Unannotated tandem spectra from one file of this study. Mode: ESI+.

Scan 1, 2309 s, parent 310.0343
73.064 137
82.037 123
103.051 75
113.965 113
116.975 58
124.082 140
131.084 82
146.105 185
149.027 55
158.101 33
163.966 45
168.103 45
171.081 999
172.040 60
172.083 55
178.127 63
183.109 50
192.048 56
195.109 46
200.147 85
202.128 76
208.117 60
212.088 51
221.078 46
225.124 114
232.102 36
238.991 55
253.025 57
254.115 32
254.158 86
264.084 49
266.039 77
267.171 33
292.096 129
292.128 88
307.039 39

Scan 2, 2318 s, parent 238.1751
67.057 130
69.065 52
72.937 108
72.948 25
90.056 64
93.069 222
93.975 181
94.064 168
95.046 48
95.084 216
97.965 154
101.059 219
102.944 82
110.094 696
119.045 236
123.080 999
125.063 144
125.085 189
128.105 179
134.091 30
134.103 34
136.989 119
138.088 355
148.111 26
148.837 223
148.848 195
150.086 140
161.002 134
163.108 188
170.104 58
181.094 54
195.087 40
202.090 127
206.026 45
210.079 38

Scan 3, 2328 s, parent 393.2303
45.035 999
46.036 243
46.065 937
55.051 364
85.063 475
97.062 382
101.062 258
109.100 370
121.083 520
129.100 263
133.083 349
142.030 481
149.128 280
162.097 346
164.988 338
189.163 502
201.086 349
205.085 397
223.055 277
231.103 583
233.110 561
273.946 481
279.086 345
283.128 748
287.215 679
295.793 248
303.063 429
307.948 375
330.101 292
331.090 763
339.231 342
340.193 459
347.175 258
360.995 368
375.171 739
375.213 380

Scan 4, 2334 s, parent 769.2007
70.067 116
72.081 45
86.096 65
110.069 35
138.053 47
204.083 35
310.140 32
318.088 50
350.148 43
364.182 47
412.227 33
499.750 94
605.781 65
607.838 76
616.056 104
655.319 67
655.836 39
682.050 100
690.721 51
691.018 45
692.327 73
695.150 56
723.961 38
740.583 51
744.310 63
751.808 48
752.087 42
760.217 39
763.259 42
765.396 101
769.203 999

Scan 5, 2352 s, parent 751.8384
70.066 63
86.094 84
110.073 33
126.054 34
174.011 52
220.088 50
225.093 54
232.045 52
260.163 44
561.369 33
587.883 40
591.606 35
597.187 56
597.252 47
638.327 50
670.266 39
698.135 90
707.121 88
711.010 61
715.910 47
723.115 87
727.508 44
730.009 37
730.146 58
730.292 35
730.352 48
733.317 109
733.831 60
734.827 37
739.513 34
741.832 75
742.323 113
742.823 64
743.327 52
743.826 53
751.836 999

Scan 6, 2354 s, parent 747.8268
70.065 108
84.084 114
86.096 117
99.054 89
129.098 133
147.111 132
148.117 113
175.120 115
291.164 115
358.070 139
525.172 82
540.602 102
550.557 172
573.738 96
619.302 88
628.240 101
638.348 82
661.119 200
674.272 193
674.777 75
680.973 135
686.357 107
691.348 97
695.658 75
704.706 124
712.378 95
713.514 120
729.341 77
734.339 136
737.699 125
737.821 83
738.838 125
739.320 212
739.822 250
744.884 193
747.832 999

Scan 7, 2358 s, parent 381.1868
93.071 525
100.110 219
121.100 284
125.057 303
126.054 537
157.122 323
167.972 217
169.060 247
169.081 419
181.082 311
181.118 281
190.936 222
191.101 337
191.966 152
195.116 183
209.078 999
223.093 161
227.097 162
251.138 287
257.114 332
261.109 241
275.018 223
279.122 195
287.945 297
291.971 251
293.132 194
299.137 718
301.103 161
321.762 255
335.337 439
340.111 195
340.968 259
348.946 272
362.839 173
363.177 570
381.184 988

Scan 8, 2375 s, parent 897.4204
201.085 27
450.166 25
485.739 34
486.295 32
545.217 30
614.767 33
686.320 24
717.296 27
730.905 24
775.050 46
790.917 27
796.642 30
804.330 28
811.904 21
834.224 34
839.533 55
839.615 21
841.619 13
847.927 38
853.492 22
862.369 30
862.393 21
864.187 27
866.029 34
877.320 50
878.463 45
880.176 29
880.279 15
888.398 44
888.870 15
889.805 20
892.693 23
893.446 32
893.656 28
894.128 16
897.421 999

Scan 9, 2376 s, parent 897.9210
201.080 49
299.138 75
313.152 54
366.127 91
581.618 54
616.258 60
646.334 65
689.274 65
761.697 140
810.398 60
815.378 121
823.818 106
830.771 103
831.384 46
845.591 73
847.557 128
852.629 98
853.141 73
857.780 69
858.196 45
861.422 55
868.386 91
869.109 61
871.967 81
882.193 111
884.421 70
884.644 97
887.413 88
888.897 67
889.641 52
892.383 111
892.879 109
893.432 98
893.632 94
893.834 88
897.915 999

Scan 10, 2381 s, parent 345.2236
81.069 446
86.098 543
98.058 805
110.071 769
111.042 709
113.003 745
123.038 466
123.082 736
130.060 388
147.120 411
149.097 999
152.982 508
158.102 517
179.105 721
205.029 390
211.996 718
214.014 451
220.981 597
221.146 397
227.134 359
227.175 967
231.062 371
234.032 506
253.219 429
258.026 779
264.023 578
266.030 604
284.092 482
285.050 527
291.195 980
299.166 467
304.090 647
309.099 762
313.121 414
314.057 645
328.032 582

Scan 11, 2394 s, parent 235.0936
56.965 460
69.031 530
79.053 717
81.032 775
83.012 335
83.051 338
88.952 618
93.068 996
101.024 346
102.053 313
105.069 849
112.876 187
113.964 656
117.068 372
119.048 266
128.060 201
133.097 161
135.078 697
137.060 221
146.868 278
147.081 999
147.116 492
157.099 324
158.911 576
160.053 339
161.092 577
171.110 437
175.113 415
177.056 559
178.035 272
189.091 365
189.123 187
189.152 204
191.069 226
204.042 581
235.098 811

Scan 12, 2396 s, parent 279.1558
85.027 109
119.050 43
119.084 31
121.101 94
124.119 63
135.076 92
137.093 67
146.979 40
147.047 45
149.059 109
149.097 50
149.133 31
151.070 42
173.131 69
177.127 73
179.070 999
180.073 36
187.111 31
187.878 36
189.913 62
191.105 41
199.000 26
205.084 67
219.168 21
221.016 36
222.134 87
223.149 59
247.130 24
250.163 82
261.109 24
279.156 37

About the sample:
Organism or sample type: Homo sapiens
Instrument: 6545 Q-TOF LC/MS
Study: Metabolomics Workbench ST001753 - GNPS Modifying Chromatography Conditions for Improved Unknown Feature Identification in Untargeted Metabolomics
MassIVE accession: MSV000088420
